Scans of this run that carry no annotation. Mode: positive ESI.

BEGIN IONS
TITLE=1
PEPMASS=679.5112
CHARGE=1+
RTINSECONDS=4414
209.166 3
326.282 5
336.230 7
337.214 2
435.336 16
436.320 5
452.363 9
453.346 4
552.452 2
562.400 6
569.479 3
643.496 6
661.506 89
662.509 22
679.516 100
END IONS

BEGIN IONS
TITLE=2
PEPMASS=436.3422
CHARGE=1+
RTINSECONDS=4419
182.154 2
209.165 22
210.149 17
210.168 6
211.152 4
226.191 51
227.195 12
228.159 4
309.254 3
326.280 3
335.244 5
336.228 100
337.232 43
417.322 31
418.326 19
436.336 15
END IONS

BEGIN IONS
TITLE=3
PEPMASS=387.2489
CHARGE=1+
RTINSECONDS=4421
227.175 2
331.130 4
337.212 24
355.223 28
369.080 2
369.238 100
END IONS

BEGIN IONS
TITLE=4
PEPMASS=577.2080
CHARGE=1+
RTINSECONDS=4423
193.049 100
195.795 13
208.264 15
219.839 12
225.891 15
256.010 13
258.851 11
259.001 11
271.843 11
284.840 11
310.783 11
325.070 24
331.202 13
340.220 11
349.969 12
356.315 11
379.019 12
385.091 30
416.345 12
424.019 12
435.102 15
523.029 15
531.118 12
532.082 14
532.150 46
533.107 99
534.109 19
558.216 16
END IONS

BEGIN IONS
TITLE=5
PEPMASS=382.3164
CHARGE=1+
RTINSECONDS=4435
103.075 100
119.071 2
175.133 30
337.225 3
337.259 11
350.066 11
364.082 7
END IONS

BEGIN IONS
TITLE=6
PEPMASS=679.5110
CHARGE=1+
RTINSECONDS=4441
209.166 4
226.193 2
326.282 5
336.230 9
337.214 2
435.336 22
436.320 5
452.363 10
453.346 6
552.452 3
562.400 6
569.479 4
643.495 6
661.506 100
662.509 39
679.516 81
END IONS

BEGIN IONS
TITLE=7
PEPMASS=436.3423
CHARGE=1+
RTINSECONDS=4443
112.921 4
131.108 4
139.070 4
188.968 5
208.248 4
209.164 15
210.149 17
210.168 28
211.152 19
224.204 4
226.192 43
227.195 36
228.198 15
237.975 4
310.260 5
327.283 6
336.229 17
336.249 4
337.231 99
338.234 100
354.239 10
375.442 4
380.988 5
392.288 11
410.077 7
418.327 19
419.329 50
436.337 12
END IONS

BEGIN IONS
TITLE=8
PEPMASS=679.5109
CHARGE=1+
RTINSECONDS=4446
209.166 3
326.282 5
336.230 7
337.214 2
435.336 17
436.320 5
452.363 9
453.346 4
552.452 2
562.400 6
569.478 3
643.495 6
661.506 92
662.509 22
679.515 100
END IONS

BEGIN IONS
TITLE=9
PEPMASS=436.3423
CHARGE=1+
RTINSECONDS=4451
182.154 3
209.165 23
210.149 17
210.168 5
211.152 5
226.191 50
227.195 14
228.159 4
309.254 3
325.296 2
326.280 3
335.244 5
336.228 100
337.232 53
417.323 34
418.326 24
436.337 11
END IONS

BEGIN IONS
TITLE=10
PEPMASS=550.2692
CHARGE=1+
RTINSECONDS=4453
201.103 12
350.066 6
393.087 8
449.150 100
505.104 13
505.212 38
532.151 11
END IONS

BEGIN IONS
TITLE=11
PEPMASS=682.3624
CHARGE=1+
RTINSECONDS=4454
337.232 2
435.334 3
436.337 9
437.340 10
564.403 2
645.498 3
663.508 100
664.511 17
END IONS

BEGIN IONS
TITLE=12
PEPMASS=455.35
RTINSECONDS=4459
209.165 25
210.149 5
210.168 25
211.152 4
211.172 3
226.191 7
227.195 7
327.284 3
336.228 8
337.231 24
338.234 6
418.326 7
419.328 3
435.333 5
436.336 100
437.339 93
455.350 27
END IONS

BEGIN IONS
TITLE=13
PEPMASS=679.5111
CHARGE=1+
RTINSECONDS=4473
209.166 4
210.150 2
226.193 2
326.283 5
336.231 9
337.215 2
435.336 23
436.320 5
452.363 10
453.347 5
552.453 3
562.400 6
569.479 4
643.496 6
661.506 100
662.509 39
679.516 82
END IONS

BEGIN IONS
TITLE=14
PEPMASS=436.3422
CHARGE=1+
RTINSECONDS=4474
121.036 3
146.936 4
209.165 18
210.149 17
210.169 19
211.152 14
211.173 4
218.114 4
226.192 37
227.174 4
227.195 39
228.199 16
299.222 4
318.206 3
336.228 29
336.249 5
337.232 97
337.289 4
338.235 100
376.232 3
392.288 10
392.346 14
410.076 7
418.325 22
419.330 44
433.175 4
433.338 4
436.336 19
END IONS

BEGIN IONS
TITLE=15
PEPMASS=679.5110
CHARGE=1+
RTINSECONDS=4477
209.166 3
326.282 3
336.230 5
337.214 1
435.336 14
436.320 4
452.363 7
453.346 4
562.400 5
569.479 3
643.495 5
661.506 65
662.509 21
663.514 1
679.515 100
END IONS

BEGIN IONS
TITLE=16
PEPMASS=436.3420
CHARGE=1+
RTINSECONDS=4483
182.154 3
209.165 23
210.149 18
210.168 6
211.152 4
226.191 51
227.195 15
228.159 4
309.253 3
326.281 3
335.244 5
336.228 100
337.232 50
417.323 32
418.326 23
436.337 9
END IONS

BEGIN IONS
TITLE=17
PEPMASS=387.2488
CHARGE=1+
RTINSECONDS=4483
227.175 2
331.130 4
337.212 24
355.223 29
369.080 3
369.238 100
END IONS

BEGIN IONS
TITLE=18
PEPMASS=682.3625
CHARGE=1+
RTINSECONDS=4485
210.168 2
337.232 3
435.333 4
436.337 10
437.340 10
455.350 2
564.403 3
571.481 2
645.498 3
661.502 2
663.508 100
664.510 17
END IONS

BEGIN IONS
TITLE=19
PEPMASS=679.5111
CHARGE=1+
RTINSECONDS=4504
209.166 5
210.150 2
226.193 2
326.282 5
336.230 9
337.214 2
435.336 22
436.320 5
452.363 10
453.346 5
552.452 3
562.400 6
569.479 3
643.495 6
661.506 100
662.509 38
679.516 76
END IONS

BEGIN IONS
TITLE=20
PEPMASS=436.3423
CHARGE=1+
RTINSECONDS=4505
153.021 2
191.904 3
202.050 3
209.165 16
210.149 10
210.168 11
211.153 15
226.191 35
227.195 41
228.160 4
228.198 12
274.900 3
310.257 4
327.284 4
336.228 21
337.232 100
338.234 80
354.237 5
357.877 11
371.310 3
375.146 3
392.345 13
403.155 3
410.074 3
418.326 33
419.329 43
420.097 4
436.336 20
END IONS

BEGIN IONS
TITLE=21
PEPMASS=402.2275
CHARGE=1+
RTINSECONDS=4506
237.112 29
238.116 33
283.263 6
284.266 9
338.216 3
339.218 14
358.056 22
358.173 11
358.225 3
369.238 7
370.242 11
371.244 100
385.081 8
385.235 2
385.261 5
END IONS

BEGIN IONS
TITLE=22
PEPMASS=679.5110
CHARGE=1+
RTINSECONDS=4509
209.166 2
326.283 3
336.231 5
337.215 1
435.336 13
436.320 4
452.363 7
453.346 3
562.400 5
569.479 3
643.496 5
661.506 58
662.509 19
663.514 2
679.516 100
END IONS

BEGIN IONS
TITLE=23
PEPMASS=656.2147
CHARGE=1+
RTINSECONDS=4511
174.827 4
180.134 4
216.800 4
226.216 4
267.911 5
281.114 3
288.919 3
353.188 11
415.252 6
448.099 4
454.026 4
555.130 17
560.886 4
593.298 5
593.446 5
595.949 4
596.522 12
604.114 5
611.157 100
611.471 16
633.887 6
END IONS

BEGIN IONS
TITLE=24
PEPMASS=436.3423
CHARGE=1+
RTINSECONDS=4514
209.165 22
210.149 16
210.168 7
211.152 4
226.192 52
227.195 13
228.160 4
309.254 3
326.281 3
335.244 5
336.228 100
337.232 53
417.323 33
418.326 22
436.337 9
END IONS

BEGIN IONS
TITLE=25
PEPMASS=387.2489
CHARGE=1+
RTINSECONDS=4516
227.175 2
331.130 3
337.212 23
355.223 30
369.080 3
369.238 100
END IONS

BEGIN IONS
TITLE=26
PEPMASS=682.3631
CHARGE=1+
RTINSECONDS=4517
337.231 2
435.333 3
436.336 8
437.339 9
564.402 3
637.305 3
645.496 4
661.500 2
663.507 100
664.510 15
END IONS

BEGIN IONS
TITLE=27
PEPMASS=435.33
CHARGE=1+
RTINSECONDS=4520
182.155 2
209.166 22
210.150 16
226.192 45
228.160 4
309.255 3
335.246 6
336.229 100
417.324 36
435.335 10
END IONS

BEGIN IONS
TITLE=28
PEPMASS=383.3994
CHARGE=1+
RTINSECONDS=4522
119.896 4
146.988 3
160.863 3
191.879 3
197.060 19
213.054 17
242.175 16
242.790 5
243.064 100
250.298 3
271.912 4
294.134 4
337.188 4
338.306 18
351.070 5
355.054 10
356.056 16
365.321 8
366.059 6
374.290 5
374.793 6
END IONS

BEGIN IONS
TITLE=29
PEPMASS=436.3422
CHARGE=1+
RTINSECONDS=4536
114.875 4
132.911 4
163.830 4
171.933 4
209.165 20
210.149 14
210.168 19
211.152 15
211.171 5
226.191 36
227.195 58
228.198 16
232.852 4
276.323 4
304.313 3
327.285 10
336.228 29
337.232 100
338.234 94
357.880 6
382.857 4
388.265 5
392.289 8
418.326 35
419.085 13
419.329 55
420.081 5
436.338 17
END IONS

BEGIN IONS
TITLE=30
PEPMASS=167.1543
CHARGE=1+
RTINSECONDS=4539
60.039 4
64.910 4
82.933 4
109.933 4
122.096 12
124.112 8
132.005 4
138.876 4
139.123 13
156.135 4
167.154 100
END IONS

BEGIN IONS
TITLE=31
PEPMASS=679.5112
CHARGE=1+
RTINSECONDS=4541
209.166 3
326.282 4
336.230 6
337.214 1
435.336 14
436.319 4
452.362 7
453.346 4
552.451 2
562.399 5
569.478 3
643.495 5
661.505 70
662.509 21
679.515 100
END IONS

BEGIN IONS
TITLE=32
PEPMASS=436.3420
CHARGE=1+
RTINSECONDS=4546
182.154 2
209.165 22
210.149 18
210.168 8
211.152 5
226.192 52
227.195 19
228.160 3
308.270 2
309.254 2
326.280 3
335.244 6
336.228 100
337.232 63
417.323 30
418.326 27
436.336 7
END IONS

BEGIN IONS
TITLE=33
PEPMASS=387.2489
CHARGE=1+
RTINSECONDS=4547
227.175 3
331.130 3
337.212 25
355.223 29
369.080 3
369.238 100
END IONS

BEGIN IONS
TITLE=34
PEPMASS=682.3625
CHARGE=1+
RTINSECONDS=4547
337.232 3
435.333 4
436.337 9
437.339 9
564.402 3
637.306 37
645.497 3
663.507 100
664.510 16
END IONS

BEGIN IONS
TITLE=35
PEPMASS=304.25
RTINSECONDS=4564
175.003 10
204.044 51
205.048 6
212.237 7
220.039 69
221.043 7
232.039 100
233.043 16
248.034 33
249.038 6
258.973 3
276.029 94
276.049 14
277.033 12
294.039 7
END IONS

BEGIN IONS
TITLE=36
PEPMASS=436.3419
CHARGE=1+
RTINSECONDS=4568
143.984 3
209.165 14
210.149 15
210.168 19
211.152 12
211.171 5
226.191 35
227.195 39
228.198 14
263.076 3
280.330 3
292.321 4
336.228 18
337.232 100
338.234 87
366.395 3
392.289 6
392.345 4
402.336 6
407.652 3
418.326 25
419.043 18
419.085 7
419.329 41
419.362 6
420.040 4
420.347 7
436.337 16
END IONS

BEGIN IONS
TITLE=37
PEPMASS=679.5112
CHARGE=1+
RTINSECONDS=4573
209.166 4
326.282 5
336.230 8
337.214 2
435.336 18
436.320 5
452.362 10
453.346 4
552.451 3
562.400 6
569.478 3
643.495 6
661.505 100
662.509 20
679.515 98
END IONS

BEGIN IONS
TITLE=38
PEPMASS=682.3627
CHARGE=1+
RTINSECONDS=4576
337.231 2
436.336 5
437.339 8
438.343 5
582.247 3
637.306 5
638.309 71
646.500 3
662.503 5
664.510 100
665.513 15
END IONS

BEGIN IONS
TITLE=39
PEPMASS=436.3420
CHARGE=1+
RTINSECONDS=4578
209.165 24
210.149 18
210.168 7
211.152 5
226.191 52
227.195 14
228.160 4
309.254 2
326.280 2
335.244 6
336.228 100
337.232 51
417.323 29
418.041 4
418.326 23
436.337 9
END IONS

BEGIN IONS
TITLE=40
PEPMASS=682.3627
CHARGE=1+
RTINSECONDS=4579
435.333 2
436.337 5
437.340 5
581.244 5
637.306 100
663.508 43
664.510 9
END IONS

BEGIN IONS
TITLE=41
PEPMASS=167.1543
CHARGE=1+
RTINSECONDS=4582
65.969 4
79.947 4
92.072 4
122.097 78
124.112 9
126.128 6
139.123 9
144.848 4
150.128 21
161.992 4
167.154 100
END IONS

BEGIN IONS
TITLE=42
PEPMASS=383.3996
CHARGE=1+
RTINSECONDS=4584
119.996 2
171.929 2
197.060 4
242.175 7
243.064 100
295.194 7
313.204 4
337.190 6
338.201 18
351.069 3
356.055 7
356.212 3
365.321 8
365.999 3
374.290 3
END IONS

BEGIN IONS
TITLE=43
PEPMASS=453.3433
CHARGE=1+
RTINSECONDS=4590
209.166 19
210.150 6
226.193 9
326.282 2
336.230 18
343.309 3
417.326 4
435.336 100
436.339 28
453.346 69
END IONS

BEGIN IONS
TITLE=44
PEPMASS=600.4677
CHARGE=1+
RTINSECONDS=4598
229.216 3
265.164 3
273.243 8
309.190 2
415.254 13
467.358 4
511.383 6
519.024 14
520.027 3
540.463 3
555.410 100
582.393 10
END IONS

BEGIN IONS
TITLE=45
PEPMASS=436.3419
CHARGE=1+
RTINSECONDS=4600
182.154 4
209.165 18
210.149 13
210.168 17
211.152 11
211.171 6
212.156 4
226.192 34
227.195 37
228.198 10
301.212 9
310.257 3
324.913 7
327.283 6
336.229 25
337.232 100
338.234 60
347.057 4
363.692 3
369.199 18
392.163 3
392.288 7
418.326 28
419.042 15
419.111 10
419.329 41
420.032 4
436.336 19
END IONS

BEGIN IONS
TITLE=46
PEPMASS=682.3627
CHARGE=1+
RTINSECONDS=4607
436.338 6
437.340 9
438.343 7
582.247 3
637.308 5
638.309 85
646.502 3
662.503 6
664.510 100
665.514 14
END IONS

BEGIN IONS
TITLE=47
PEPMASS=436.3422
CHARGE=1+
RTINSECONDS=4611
182.154 2
209.165 22
210.149 19
210.168 8
211.152 5
226.191 50
227.195 16
228.159 5
309.254 2
326.281 3
335.245 5
336.228 100
337.232 58
391.063 3
417.323 30
418.041 4
418.109 9
418.326 27
436.336 6
END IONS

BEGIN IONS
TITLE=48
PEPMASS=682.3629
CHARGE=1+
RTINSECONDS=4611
581.244 10
637.306 100
638.310 18
663.508 11
664.511 5
END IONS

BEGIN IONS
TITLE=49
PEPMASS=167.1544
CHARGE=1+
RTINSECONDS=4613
98.097 1
116.919 1
122.096 66
124.112 9
126.128 8
139.123 9
150.128 16
167.154 100
END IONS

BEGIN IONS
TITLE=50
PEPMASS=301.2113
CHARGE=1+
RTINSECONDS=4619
92.976 3
122.932 3
161.128 3
171.006 5
189.016 7
193.139 3
198.149 4
199.149 2
207.128 3
213.157 3
214.144 4
216.123 4
232.905 33
234.177 5
250.154 8
250.915 26
254.899 38
282.874 3
283.238 4
301.211 100
END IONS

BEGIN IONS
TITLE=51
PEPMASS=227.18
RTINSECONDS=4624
90.977 19
100.112 7
158.964 81
209.165 100
END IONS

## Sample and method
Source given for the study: environmental samples
Mass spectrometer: LTQ Orbitrap Velos Pro
Treatment: DBNPA biocide
Material: stream water
Time: day 28
Microcosm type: abiotic
Health: hydraulic fracturing unimpacted
Setting: East Elk stream
Data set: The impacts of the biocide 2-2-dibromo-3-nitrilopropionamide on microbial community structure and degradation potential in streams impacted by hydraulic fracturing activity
